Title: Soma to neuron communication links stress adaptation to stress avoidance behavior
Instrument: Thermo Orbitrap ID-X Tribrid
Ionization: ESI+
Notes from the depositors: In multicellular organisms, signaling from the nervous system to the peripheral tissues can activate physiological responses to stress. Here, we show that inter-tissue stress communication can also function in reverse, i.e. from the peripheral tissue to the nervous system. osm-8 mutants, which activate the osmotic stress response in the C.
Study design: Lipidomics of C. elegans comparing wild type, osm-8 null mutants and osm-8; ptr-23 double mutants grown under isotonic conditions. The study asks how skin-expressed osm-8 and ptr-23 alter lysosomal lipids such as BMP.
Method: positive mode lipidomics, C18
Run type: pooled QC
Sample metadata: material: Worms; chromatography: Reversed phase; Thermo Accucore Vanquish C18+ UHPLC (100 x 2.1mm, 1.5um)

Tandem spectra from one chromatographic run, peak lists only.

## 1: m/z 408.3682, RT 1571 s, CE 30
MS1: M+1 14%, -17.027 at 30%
#m/e,Int.
65.397,92.9
71.392,98.2
73.288,100.0
86.575,86.2
89.385,83.6
97.899,95.9
175.728,73.8

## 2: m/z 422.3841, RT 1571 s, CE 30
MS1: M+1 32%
#m/e,Int.
71.889,82.6
107.966,100.0
284.194,65.3
313.134,71.6

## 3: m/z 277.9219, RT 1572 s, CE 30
#m/e,Int.
56.173,18.7
107.966,100.0
120.315,18.2
128.572,15.9
130.369,17.1
187.098,16.9

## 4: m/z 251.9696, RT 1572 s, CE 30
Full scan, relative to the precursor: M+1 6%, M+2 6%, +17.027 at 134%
#m/e,Int.
86.083,20.5
88.111,22.1
102.127,100.0
203.806,25.7

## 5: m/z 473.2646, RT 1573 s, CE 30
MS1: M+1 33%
#m/e,Int.
59.060,100.0
102.089,15.1
167.017,14.3
187.117,14.3

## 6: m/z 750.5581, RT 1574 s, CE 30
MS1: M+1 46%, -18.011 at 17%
#m/e,Int.
88.112,100.0

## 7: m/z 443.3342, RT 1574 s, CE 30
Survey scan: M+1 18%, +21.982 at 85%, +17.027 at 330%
#m/e,Int.
117.923,10.9
257.061,14.0
345.034,12.2
443.336,100.0

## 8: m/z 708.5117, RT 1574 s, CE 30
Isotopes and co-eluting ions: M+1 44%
#m/e,Int.
303.803,31.4
394.400,30.1
495.269,100.0
551.328,78.3
607.394,85.6

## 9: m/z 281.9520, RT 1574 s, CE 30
#m/e,Int.
55.009,40.3
98.020,37.3
104.993,100.0
132.887,43.2
180.028,43.8
224.919,34.0

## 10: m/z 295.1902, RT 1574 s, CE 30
#m/e,Int.
55.504,84.0
80.383,83.0
82.217,79.3
137.751,80.7
146.663,86.4
178.889,94.0
191.608,80.5
231.955,82.0
240.108,100.0

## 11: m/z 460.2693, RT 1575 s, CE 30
#m/e,Int.
79.887,19.5
119.085,69.1
159.064,100.0
208.907,20.7
383.315,78.0

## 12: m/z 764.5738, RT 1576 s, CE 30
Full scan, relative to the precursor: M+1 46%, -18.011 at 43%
#m/e,Int.
94.364,5.7
102.128,100.0
111.476,4.8
125.762,5.0
150.175,4.9

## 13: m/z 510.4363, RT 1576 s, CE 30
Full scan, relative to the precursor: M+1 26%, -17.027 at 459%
#m/e,Int.
133.086,90.1
202.223,93.3
235.851,90.4
379.668,100.0

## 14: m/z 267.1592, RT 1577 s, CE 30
#m/e,Int.
59.342,100.0
72.824,83.0
75.377,86.8
86.181,80.6
103.093,80.5
130.425,86.0
142.073,79.7
166.441,78.7
215.474,88.1

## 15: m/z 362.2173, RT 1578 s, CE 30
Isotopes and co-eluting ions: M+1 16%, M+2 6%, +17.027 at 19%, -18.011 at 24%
#m/e,Int.
53.198,86.1
96.674,92.1
113.482,96.7
120.725,80.1
124.588,100.0
156.644,82.1
167.234,89.6
199.764,91.2

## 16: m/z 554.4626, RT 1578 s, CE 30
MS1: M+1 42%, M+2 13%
#m/e,Int.
83.050,89.8
164.006,80.2
218.063,75.8
236.300,81.5
533.203,100.0

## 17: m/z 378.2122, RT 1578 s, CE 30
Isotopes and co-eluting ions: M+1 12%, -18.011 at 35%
#m/e,Int.
51.619,100.0
71.471,93.3
128.315,81.5
143.307,94.3
168.745,79.5
184.850,87.6
289.234,82.6

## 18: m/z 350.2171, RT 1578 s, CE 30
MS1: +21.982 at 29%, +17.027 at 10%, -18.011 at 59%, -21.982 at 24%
#m/e,Int.
55.827,75.0
73.926,100.0
86.323,77.5
89.226,82.4
104.993,68.2
117.237,77.0
186.996,83.5

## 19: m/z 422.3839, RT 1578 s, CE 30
#m/e,Int.
52.840,91.8
60.726,100.0
61.183,93.3
90.007,99.0
195.700,95.2
253.856,95.1

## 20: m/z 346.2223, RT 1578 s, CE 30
#m/e,Int.
59.060,100.0
85.114,78.5
88.112,99.6
235.212,79.4

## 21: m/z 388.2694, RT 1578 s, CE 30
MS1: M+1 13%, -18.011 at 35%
#m/e,Int.
53.579,19.4
88.112,100.0
88.603,18.8
129.515,21.8
129.944,20.3
148.804,18.0
240.690,19.7
355.394,21.4

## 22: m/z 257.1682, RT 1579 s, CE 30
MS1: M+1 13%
#m/e,Int.
140.105,23.7
257.166,100.0

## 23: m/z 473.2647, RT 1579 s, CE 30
#m/e,Int.
59.060,100.0
73.733,27.1
128.561,26.0

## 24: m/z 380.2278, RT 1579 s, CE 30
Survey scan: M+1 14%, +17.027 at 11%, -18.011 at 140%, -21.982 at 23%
#m/e,Int.
111.035,89.4
158.832,100.0

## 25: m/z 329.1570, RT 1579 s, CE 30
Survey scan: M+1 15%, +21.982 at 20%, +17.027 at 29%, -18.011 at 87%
#m/e,Int.
60.215,84.7
88.521,85.1
108.439,83.9
137.871,78.8
159.462,100.0
163.438,75.7
193.114,80.7
197.081,88.8

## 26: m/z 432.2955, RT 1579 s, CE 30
#m/e,Int.
88.112,92.8
104.992,83.1
153.055,20.5
159.066,42.1
186.995,100.0
256.911,17.4
342.250,19.4
420.941,19.2

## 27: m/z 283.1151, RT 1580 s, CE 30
#m/e,Int.
58.449,27.3
61.791,30.5
62.819,28.7
104.992,100.0
134.810,27.0
144.523,31.0
148.976,30.1

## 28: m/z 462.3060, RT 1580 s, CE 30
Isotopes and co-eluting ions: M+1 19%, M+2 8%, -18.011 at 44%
#m/e,Int.
88.112,100.0
92.713,50.8
123.780,45.1
140.339,39.4
142.192,44.3
193.808,39.7
233.519,54.1

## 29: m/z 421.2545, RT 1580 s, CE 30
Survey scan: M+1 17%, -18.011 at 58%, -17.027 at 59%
#m/e,Int.
59.060,100.0
114.863,39.1
320.314,41.5
402.046,40.6
417.771,38.1

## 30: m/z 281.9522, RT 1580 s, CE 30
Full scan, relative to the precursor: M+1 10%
#m/e,Int.
77.724,6.9
94.895,6.4
104.992,100.0
134.100,7.0
155.240,6.6
217.604,6.0

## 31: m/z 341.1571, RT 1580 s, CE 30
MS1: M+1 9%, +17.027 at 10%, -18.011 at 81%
#m/e,Int.
76.035,62.6
118.873,64.6
126.831,60.5
176.844,56.4
341.159,100.0

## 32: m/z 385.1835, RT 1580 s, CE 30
#m/e,Int.
97.065,100.0
109.065,76.1
109.101,50.5
123.042,73.0

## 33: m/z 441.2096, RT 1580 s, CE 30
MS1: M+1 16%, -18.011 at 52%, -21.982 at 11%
#m/e,Int.
88.112,90.5
122.858,84.0
152.059,100.0
418.477,80.2

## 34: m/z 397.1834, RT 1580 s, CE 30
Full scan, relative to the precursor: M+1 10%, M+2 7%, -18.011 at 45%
#m/e,Int.
76.035,89.2
121.854,93.6
216.940,100.0
337.165,84.9

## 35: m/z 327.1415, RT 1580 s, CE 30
#m/e,Int.
60.051,94.2
84.012,100.0
122.050,87.2
196.126,92.7

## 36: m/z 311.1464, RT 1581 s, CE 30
#m/e,Int.
70.889,77.1
93.066,100.0
124.938,74.1
183.775,83.9

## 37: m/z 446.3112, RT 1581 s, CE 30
#m/e,Int.
88.112,53.0
104.992,100.0
115.073,17.8
133.995,20.5
212.895,18.0
281.953,29.4

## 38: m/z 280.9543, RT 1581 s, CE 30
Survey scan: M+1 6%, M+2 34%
#m/e,Int.
81.947,4.7
104.992,100.0
105.971,4.1

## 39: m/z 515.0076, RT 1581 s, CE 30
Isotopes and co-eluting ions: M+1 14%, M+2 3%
#m/e,Int.
104.992,47.7
186.995,100.0
268.998,64.2

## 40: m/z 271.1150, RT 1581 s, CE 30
#m/e,Int.
104.992,100.0
106.996,24.0
107.967,41.6
119.940,8.1
140.105,25.8
154.120,21.5
186.996,14.0

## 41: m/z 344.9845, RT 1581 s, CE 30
#m/e,Int.
88.112,29.9
104.992,100.0
180.979,10.7
202.087,8.4
262.981,54.9
271.741,8.6

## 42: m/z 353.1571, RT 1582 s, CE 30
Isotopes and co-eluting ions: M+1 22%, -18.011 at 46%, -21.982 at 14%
#m/e,Int.
104.992,100.0
107.967,30.9
143.008,25.7
186.996,74.1
327.171,26.3
353.156,38.0

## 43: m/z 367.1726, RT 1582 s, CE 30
#m/e,Int.
104.992,100.0
120.967,43.5
120.987,34.6
138.854,26.5
148.975,27.6
202.970,32.7

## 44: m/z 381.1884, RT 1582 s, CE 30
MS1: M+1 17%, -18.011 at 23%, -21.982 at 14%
#m/e,Int.
62.001,41.1
135.003,81.7
217.080,47.9
248.274,48.6
325.751,46.7
381.186,100.0

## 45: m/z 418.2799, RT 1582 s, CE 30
#m/e,Int.
71.893,43.8
74.097,71.2
88.112,100.0
222.905,42.3
414.185,49.7

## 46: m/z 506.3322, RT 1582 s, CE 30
#m/e,Int.
88.112,100.0
164.986,36.9
177.194,38.1
230.759,52.6
319.887,47.4
394.451,44.3
465.760,44.5

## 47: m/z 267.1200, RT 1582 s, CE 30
#m/e,Int.
52.791,55.5
61.644,49.3
67.356,46.9
99.978,48.8
108.498,42.7
129.552,50.1
208.872,46.6
267.120,100.0

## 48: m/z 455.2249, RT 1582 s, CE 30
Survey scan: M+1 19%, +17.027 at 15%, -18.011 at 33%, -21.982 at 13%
#m/e,Int.
59.781,95.4
69.689,85.5
159.447,100.0

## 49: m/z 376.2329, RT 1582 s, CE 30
#m/e,Int.
66.067,26.6
88.112,100.0
113.060,31.9
265.313,30.4
315.921,25.3

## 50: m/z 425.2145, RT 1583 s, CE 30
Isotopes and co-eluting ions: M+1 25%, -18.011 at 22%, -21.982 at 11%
#m/e,Int.
69.889,100.0
147.861,88.7
175.018,91.8
275.880,81.4
425.209,89.7

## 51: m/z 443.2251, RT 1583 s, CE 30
#m/e,Int.
59.060,100.0
70.006,66.1
123.042,85.8
130.917,64.9
218.776,63.9
231.762,63.0
340.926,66.7

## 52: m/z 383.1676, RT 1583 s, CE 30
#m/e,Int.
103.014,97.7
103.023,87.8
253.105,100.0
379.207,89.4

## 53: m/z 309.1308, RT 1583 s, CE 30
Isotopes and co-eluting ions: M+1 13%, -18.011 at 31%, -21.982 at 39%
#m/e,Int.
105.029,29.0
129.772,31.8
309.131,100.0

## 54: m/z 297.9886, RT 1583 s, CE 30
#m/e,Int.
133.983,100.0
165.166,23.2
168.988,23.4
262.721,25.0
280.082,22.1

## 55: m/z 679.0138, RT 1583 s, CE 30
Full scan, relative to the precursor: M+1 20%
#m/e,Int.
109.924,22.0
184.073,25.9
186.995,80.9
206.129,19.3
268.997,100.0
280.031,20.3

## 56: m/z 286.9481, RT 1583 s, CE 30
#m/e,Int.
104.992,100.0
146.912,32.7
205.047,36.7
211.094,25.5

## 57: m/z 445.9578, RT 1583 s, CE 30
#m/e,Int.
88.112,57.7
102.127,23.3
104.992,100.0
186.995,29.0
281.749,19.0
281.955,40.1

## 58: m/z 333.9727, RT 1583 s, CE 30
#m/e,Int.
69.481,46.2
97.065,58.2
104.992,100.0
228.381,52.8
308.533,54.1

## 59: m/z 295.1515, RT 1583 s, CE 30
#m/e,Int.
110.850,47.7
123.041,72.2
123.081,54.2
295.151,100.0

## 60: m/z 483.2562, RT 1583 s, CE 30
#m/e,Int.
74.172,69.7
79.994,69.4
101.510,100.0
103.739,74.5
243.488,70.5
261.431,82.2
